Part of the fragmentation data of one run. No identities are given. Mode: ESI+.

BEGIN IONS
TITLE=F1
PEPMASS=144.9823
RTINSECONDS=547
98.963 36
103.960 26
121.967 100
122.093 6
123.967 27
131.960 45
132.931 14
144.980 93
END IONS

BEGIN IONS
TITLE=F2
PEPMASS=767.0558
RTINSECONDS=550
80.945 46
125.036 47
222.237 53
243.125 55
255.164 57
255.234 55
258.890 53
311.281 44
351.218 46
365.138 47
386.842 48
421.235 51
424.702 53
430.775 47
443.255 50
450.867 54
480.733 50
509.770 49
528.752 50
639.633 49
649.642 53
745.193 63
750.613 52
760.213 69
764.578 46
765.096 100
765.506 55
767.058 47
END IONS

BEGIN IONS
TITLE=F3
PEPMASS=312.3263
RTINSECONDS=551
82.944 23
162.912 11
253.867 12
261.925 2
312.327 100
END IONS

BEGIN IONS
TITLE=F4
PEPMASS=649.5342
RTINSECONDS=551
80.952 19
118.972 22
177.108 18
209.907 12
238.261 15
263.252 13
264.848 13
266.802 20
282.824 12
283.811 15
285.300 16
305.135 12
311.015 16
314.767 17
381.757 13
394.374 12
413.737 12
446.706 17
480.690 12
482.745 12
536.905 16
549.824 22
629.538 14
646.211 16
646.591 12
647.420 20
647.612 25
649.537 100
END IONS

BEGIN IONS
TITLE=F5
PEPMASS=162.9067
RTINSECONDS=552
93.959 35
104.881 20
105.040 36
116.953 67
116.979 54
118.965 34
132.963 43
135.966 26
145.953 40
148.082 29
162.907 100
END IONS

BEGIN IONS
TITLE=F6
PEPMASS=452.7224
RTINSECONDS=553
82.941 70
90.975 67
92.985 56
150.930 46
151.009 67
158.970 89
171.945 69
216.922 49
226.956 60
234.895 53
243.944 77
283.837 56
284.786 49
284.813 51
284.834 100
288.826 67
366.793 67
366.895 83
395.022 59
407.349 50
413.264 50
418.344 96
436.338 60
450.372 81
END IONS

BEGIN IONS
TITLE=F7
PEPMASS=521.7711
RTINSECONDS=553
90.981 49
95.020 34
107.965 43
148.033 52
151.016 41
158.970 59
182.893 39
184.026 30
190.903 100
191.908 30
211.037 37
216.917 36
218.927 40
223.068 34
241.967 43
268.298 35
296.873 54
308.806 31
336.127 46
352.815 30
353.812 33
354.796 34
356.825 34
365.134 41
381.329 49
479.394 48
497.280 33
501.322 44
END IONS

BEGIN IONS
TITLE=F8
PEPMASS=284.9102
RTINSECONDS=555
80.947 35
90.975 31
150.955 29
168.044 26
190.874 33
192.868 36
203.119 24
216.924 22
218.075 7
220.876 28
224.868 16
227.865 26
233.902 24
238.879 28
239.875 28
246.906 26
250.147 22
251.166 25
256.888 31
257.112 19
258.989 29
261.891 100
262.900 50
263.887 26
277.788 10
279.906 37
281.907 33
END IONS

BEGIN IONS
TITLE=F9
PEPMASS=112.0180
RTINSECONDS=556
92.998 92
97.009 80
98.008 86
100.014 100
100.135 23
100.904 23
101.014 87
101.122 49
108.075 75
109.019 82
END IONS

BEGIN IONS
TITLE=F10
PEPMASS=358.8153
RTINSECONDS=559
95.088 53
163.074 29
184.885 78
188.913 62
190.906 100
191.042 18
191.144 40
191.903 41
199.107 31
209.924 46
227.004 37
232.898 27
244.846 35
255.152 23
296.903 28
297.026 19
310.835 43
311.829 28
313.206 25
338.351 55
349.897 22
357.224 16
END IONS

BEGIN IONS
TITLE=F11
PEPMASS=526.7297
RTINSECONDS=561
133.087 23
158.967 24
168.042 24
190.902 100
191.909 30
206.908 26
208.911 27
215.065 34
226.980 27
245.076 30
252.877 23
256.959 23
269.955 29
285.811 31
311.889 25
331.139 22
337.211 23
357.158 36
418.771 29
433.801 29
436.364 29
456.839 26
457.711 27
487.367 26
509.396 29
511.307 25
519.721 26
524.158 29
END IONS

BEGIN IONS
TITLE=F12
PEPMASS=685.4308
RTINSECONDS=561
132.986 26
147.010 16
189.011 19
190.905 26
191.895 25
208.914 22
241.164 24
290.831 26
302.838 17
332.827 16
342.770 22
344.770 20
351.215 20
380.864 20
403.040 24
411.747 20
413.318 16
425.790 18
430.751 20
448.082 20
497.257 18
504.689 16
515.708 19
519.286 25
682.568 27
683.375 28
683.458 18
685.432 100
END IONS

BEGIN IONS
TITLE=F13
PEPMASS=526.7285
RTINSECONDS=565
185.889 32
190.904 100
191.900 29
208.888 29
222.080 25
252.870 34
285.908 39
290.047 25
312.826 31
322.860 32
323.385 38
324.800 32
329.303 23
350.783 28
350.883 32
353.820 36
357.002 23
369.914 27
390.786 28
436.771 25
436.812 28
465.209 48
479.392 47
482.767 29
485.371 28
502.659 26
524.415 44
524.613 43
END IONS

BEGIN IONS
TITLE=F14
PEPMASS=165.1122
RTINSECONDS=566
109.046 44
124.086 98
148.088 100
END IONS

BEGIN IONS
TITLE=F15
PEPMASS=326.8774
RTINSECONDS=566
90.976 95
143.993 30
158.965 100
191.064 30
202.850 25
211.881 32
217.884 48
218.898 20
230.866 46
234.895 30
243.882 77
252.905 43
253.908 44
261.896 26
262.891 39
263.888 43
263.914 39
266.893 39
279.897 31
281.912 31
282.847 40
283.151 30
285.004 36
286.914 44
302.924 32
309.226 52
324.913 34
325.261 29
END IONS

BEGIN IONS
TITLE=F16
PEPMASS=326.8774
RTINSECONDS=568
90.977 50
125.980 14
135.001 27
158.962 99
161.077 8
169.809 26
176.976 31
195.997 28
210.890 20
230.866 30
231.888 25
236.913 19
243.885 22
245.876 18
259.120 23
261.900 100
261.966 17
262.804 7
262.984 8
263.893 26
271.145 25
277.020 21
279.902 22
280.904 26
281.908 14
284.300 29
284.907 18
325.228 10
END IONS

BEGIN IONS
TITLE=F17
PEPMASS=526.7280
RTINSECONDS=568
147.014 51
164.920 46
167.964 62
181.945 37
184.896 62
190.018 32
190.903 100
216.920 42
252.877 36
266.040 47
277.904 52
284.813 48
285.803 41
298.806 45
303.169 45
311.828 35
317.159 63
346.780 39
387.785 21
410.746 40
414.263 33
415.445 24
479.379 52
506.351 45
509.415 22
523.607 43
523.847 63
524.407 26
END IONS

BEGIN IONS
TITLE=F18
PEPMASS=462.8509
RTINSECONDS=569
82.944 56
158.968 68
168.039 41
221.077 34
226.949 100
227.948 40
248.041 39
253.107 41
265.194 39
275.886 41
281.024 17
289.012 51
295.137 40
296.796 43
323.159 48
326.980 34
332.235 34
345.245 28
347.784 33
352.796 26
370.770 47
371.824 28
397.832 33
421.358 30
443.221 34
END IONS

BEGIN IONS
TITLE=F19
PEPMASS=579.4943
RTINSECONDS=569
90.975 14
120.991 13
168.041 10
171.137 21
185.884 15
209.083 12
216.917 10
241.157 16
256.958 14
263.946 10
284.817 9
329.902 10
333.192 14
338.852 9
342.760 9
342.974 17
344.765 12
384.733 10
402.787 10
411.746 11
413.749 8
422.697 10
477.678 13
514.805 13
550.574 16
572.402 12
577.885 16
579.493 100
END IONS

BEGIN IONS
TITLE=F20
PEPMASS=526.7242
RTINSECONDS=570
83.086 40
95.016 30
184.898 34
185.892 31
187.073 31
190.905 100
208.918 27
226.944 27
252.873 51
284.829 24
288.844 40
320.866 23
343.780 28
358.818 26
382.312 28
410.782 30
438.787 27
444.725 39
445.719 28
457.693 22
479.379 37
479.409 25
479.749 22
483.680 25
523.602 28
523.642 27
523.720 34
524.475 23
END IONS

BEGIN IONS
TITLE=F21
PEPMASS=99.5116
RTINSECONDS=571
89.004 100
END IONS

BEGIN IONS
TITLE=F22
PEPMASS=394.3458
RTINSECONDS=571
90.978 80
135.115 43
158.970 80
176.976 46
178.920 34
191.003 48
212.878 56
226.958 100
230.075 7
242.843 34
251.173 52
256.971 59
303.852 49
309.135 50
322.258 91
323.263 24
337.105 28
347.781 58
349.172 46
350.838 51
355.797 18
373.105 31
END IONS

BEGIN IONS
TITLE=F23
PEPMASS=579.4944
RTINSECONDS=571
107.969 19
117.095 18
181.966 16
243.935 17
264.279 21
265.275 15
268.165 18
283.269 19
284.810 13
312.946 20
331.757 18
337.116 16
374.766 13
388.776 12
411.077 16
412.424 15
413.058 17
413.790 13
433.044 16
437.336 13
441.290 16
492.738 13
537.324 15
558.491 15
568.955 16
576.496 15
576.563 16
579.490 100
END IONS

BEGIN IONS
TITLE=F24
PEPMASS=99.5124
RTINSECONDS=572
97.009 100
END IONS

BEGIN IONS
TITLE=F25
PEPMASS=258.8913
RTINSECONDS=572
82.944 23
90.977 100
190.901 24
212.884 30
235.902 18
240.149 5
240.855 19
END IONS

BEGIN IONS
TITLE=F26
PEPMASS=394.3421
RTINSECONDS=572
90.980 23
158.965 18
167.033 17
224.882 32
226.949 38
228.880 23
256.974 23
269.854 11
282.837 12
313.171 19
322.264 24
323.256 21
324.261 30
344.803 11
372.200 21
392.773 17
394.344 100
END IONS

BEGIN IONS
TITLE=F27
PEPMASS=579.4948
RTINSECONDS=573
107.967 15
133.089 19
158.957 12
180.914 14
184.896 13
190.904 17
208.920 13
216.938 22
236.234 16
236.925 15
240.902 14
243.942 13
249.097 12
265.282 13
310.899 21
328.784 13
342.775 13
410.751 12
425.670 22
444.985 12
492.711 14
512.768 17
520.717 16
561.553 13
576.572 17
577.331 12
577.483 13
579.494 100
END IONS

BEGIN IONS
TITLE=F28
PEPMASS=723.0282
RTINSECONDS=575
184.072 20
184.902 27
199.096 23
219.062 31
254.162 24
281.244 26
283.259 100
284.266 23
284.828 22
322.784 18
372.971 21
382.864 23
400.831 20
420.889 24
450.711 23
511.729 21
514.363 23
527.398 36
553.381 19
683.374 20
719.814 18
720.487 20
720.555 60
720.625 34
720.668 20
721.062 18
721.499 21
723.025 22
END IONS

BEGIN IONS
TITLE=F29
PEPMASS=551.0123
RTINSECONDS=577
90.975 35
107.965 46
216.920 31
226.956 36
234.931 38
243.085 43
244.084 29
266.922 49
316.844 29
336.944 29
382.195 33
412.856 30
415.876 47
464.977 28
480.747 28
487.974 37
505.756 41
528.008 59
528.988 100
529.486 48
531.579 32
531.643 43
537.997 32
539.496 29
546.556 44
547.859 43
548.380 36
549.474 37
END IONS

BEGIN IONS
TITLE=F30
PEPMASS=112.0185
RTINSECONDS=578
94.944 32
97.009 79
100.017 91
101.010 43
107.013 42
109.019 100
109.129 26
109.993 11
END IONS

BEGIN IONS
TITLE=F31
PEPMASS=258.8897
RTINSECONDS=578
90.976 100
213.011 27
257.134 56
257.195 51
END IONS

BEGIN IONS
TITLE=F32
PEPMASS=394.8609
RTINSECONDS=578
80.956 25
90.981 41
107.961 29
153.024 22
158.966 75
175.901 17
188.910 27
212.081 17
226.949 100
226.990 16
228.072 8
228.853 7
282.901 20
322.264 25
323.260 23
334.148 18
343.752 23
350.202 34
359.176 19
361.406 42
364.808 17
373.855 7
391.978 13
393.238 16
393.333 25
END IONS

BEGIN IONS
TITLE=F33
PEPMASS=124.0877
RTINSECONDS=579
81.020 4
105.953 5
108.963 13
110.843 9
124.087 100
END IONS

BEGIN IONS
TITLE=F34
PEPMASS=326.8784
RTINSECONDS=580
90.976 64
127.112 25
158.965 100
208.033 16
215.004 21
215.891 15
218.957 9
228.898 14
230.879 8
233.891 18
235.905 29
239.989 11
243.886 36
245.876 11
261.896 24
262.888 21
263.903 19
263.908 23
268.816 10
279.913 19
280.182 7
282.898 14
285.905 19
304.677 6
305.111 3
END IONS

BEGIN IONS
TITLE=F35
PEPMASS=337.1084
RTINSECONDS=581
93.071 56
107.961 30
168.042 55
184.891 28
200.949 37
218.866 13
222.911 37
252.874 58
291.953 39
319.277 38
337.107 100
END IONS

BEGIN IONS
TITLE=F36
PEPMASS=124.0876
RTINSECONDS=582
83.062 5
124.087 100
END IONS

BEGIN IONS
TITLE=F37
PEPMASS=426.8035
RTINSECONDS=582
80.949 67
90.977 91
130.058 83
132.986 47
140.904 100
175.032 64
184.891 53
190.902 67
200.802 9
209.912 61
233.028 50
239.146 71
259.018 64
265.298 53
274.093 48
329.697 94
356.814 53
368.802 27
397.230 77
424.297 59
425.274 56
END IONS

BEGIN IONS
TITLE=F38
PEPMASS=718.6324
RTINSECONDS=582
89.061 26
178.080 25
184.888 20
216.929 16
226.953 20
242.843 18
255.228 17
280.885 18
283.260 25
306.899 19
326.873 21
357.246 19
366.983 29
372.795 16
402.812 20
414.774 19
416.869 15
422.240 17
431.271 15
446.833 17
504.680 23
563.383 19
609.415 31
669.708 15
683.879 24
716.527 29
717.028 31
718.633 100
END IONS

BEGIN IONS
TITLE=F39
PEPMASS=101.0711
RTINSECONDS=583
85.030 14
98.010 6
101.070 100
END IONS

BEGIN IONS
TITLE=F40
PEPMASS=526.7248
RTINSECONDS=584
86.990 64
90.983 59
111.004 46
120.992 52
184.888 45
189.145 40
190.903 100
196.989 59
198.860 47
206.896 41
252.876 35
293.851 37
297.039 50
320.858 50
338.874 49
353.795 38
358.811 49
374.889 35
381.318 43
388.847 44
389.808 33
434.696 41
446.719 32
456.686 45
523.598 49
523.825 31
524.408 39
524.590 35
END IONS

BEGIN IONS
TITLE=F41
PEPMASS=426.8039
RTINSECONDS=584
90.977 100
101.060 34
147.010 18
158.967 28
184.888 27
190.896 22
191.900 23
212.875 18
231.928 24
243.857 24
244.839 27
252.880 21
256.876 23
258.014 18
267.156 20
290.853 20
298.889 30
302.834 37
325.236 23
327.031 21
330.809 27
425.297 20
END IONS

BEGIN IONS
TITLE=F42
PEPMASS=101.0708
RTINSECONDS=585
97.953 31
101.069 100
END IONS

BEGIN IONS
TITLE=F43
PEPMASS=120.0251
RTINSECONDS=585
99.515 29
108.517 100
END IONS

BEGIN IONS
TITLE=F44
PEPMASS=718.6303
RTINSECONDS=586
131.085 25
157.125 25
158.985 22
213.981 31
216.932 21
226.954 24
252.122 24
268.842 25
283.269 26
284.806 36
286.819 23
312.847 32
313.023 24
316.855 25
333.171 24
345.922 22
354.905 27
404.245 22
420.726 30
542.307 30
546.649 28
635.136 22
650.671 32
697.289 24
698.948 30
716.560 22
716.656 30
718.628 100
END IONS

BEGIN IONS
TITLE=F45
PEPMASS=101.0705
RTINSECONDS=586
99.509 50
101.072 100
END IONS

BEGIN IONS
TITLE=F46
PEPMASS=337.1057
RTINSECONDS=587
155.089 27
184.890 34
190.902 42
201.076 37
208.917 12
226.957 63
233.128 27
242.846 28
257.076 29
268.090 28
297.255 45
312.777 27
319.290 23
335.188 32
337.107 100
END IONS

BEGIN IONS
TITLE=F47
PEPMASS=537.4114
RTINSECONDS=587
113.058 11
128.999 12
161.032 8
184.889 17
185.892 12
192.956 11
202.901 8
216.934 9
222.866 10
267.000 8
282.282 10
284.816 17
296.221 9
299.315 11
324.891 14
325.914 8
327.210 8
332.177 15
379.348 9
396.996 8
401.811 10
464.197 9
477.466 11
490.696 11
496.385 8
529.143 10
532.468 8
537.410 100
END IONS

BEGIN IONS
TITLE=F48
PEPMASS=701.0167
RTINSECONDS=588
89.063 30
90.979 28
91.117 30
125.136 25
127.148 25
134.093 28
158.966 29
226.958 73
227.948 24
228.970 28
253.873 29
283.258 100
285.817 29
296.854 31
309.289 24
311.221 30
311.295 25
327.300 24
367.280 31
370.786 33
381.259 26
445.253 24
455.424 25
692.483 29
698.488 32
698.601 25
699.046 30
701.018 46
END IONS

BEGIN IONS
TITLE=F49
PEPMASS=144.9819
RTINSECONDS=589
103.954 23
121.965 100
122.975 9
131.958 17
138.145 14
144.985 79
END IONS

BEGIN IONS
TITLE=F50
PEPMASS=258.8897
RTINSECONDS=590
90.978 100
92.981 38
167.070 58
230.897 52
END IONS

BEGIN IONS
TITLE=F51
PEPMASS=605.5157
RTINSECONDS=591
87.042 65
151.011 94
185.884 51
200.949 67
224.906 45
243.854 66
268.113 43
273.100 53
284.818 62
295.097 46
311.236 74
311.277 54
311.927 54
322.781 61
353.039 55
353.798 59
356.671 70
361.146 45
443.820 44
468.732 100
469.369 46
469.817 61
471.335 45
490.767 58
537.785 54
572.708 64
603.410 76
603.462 58
END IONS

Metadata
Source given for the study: Homo sapiens
Acquired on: maXis
Preparation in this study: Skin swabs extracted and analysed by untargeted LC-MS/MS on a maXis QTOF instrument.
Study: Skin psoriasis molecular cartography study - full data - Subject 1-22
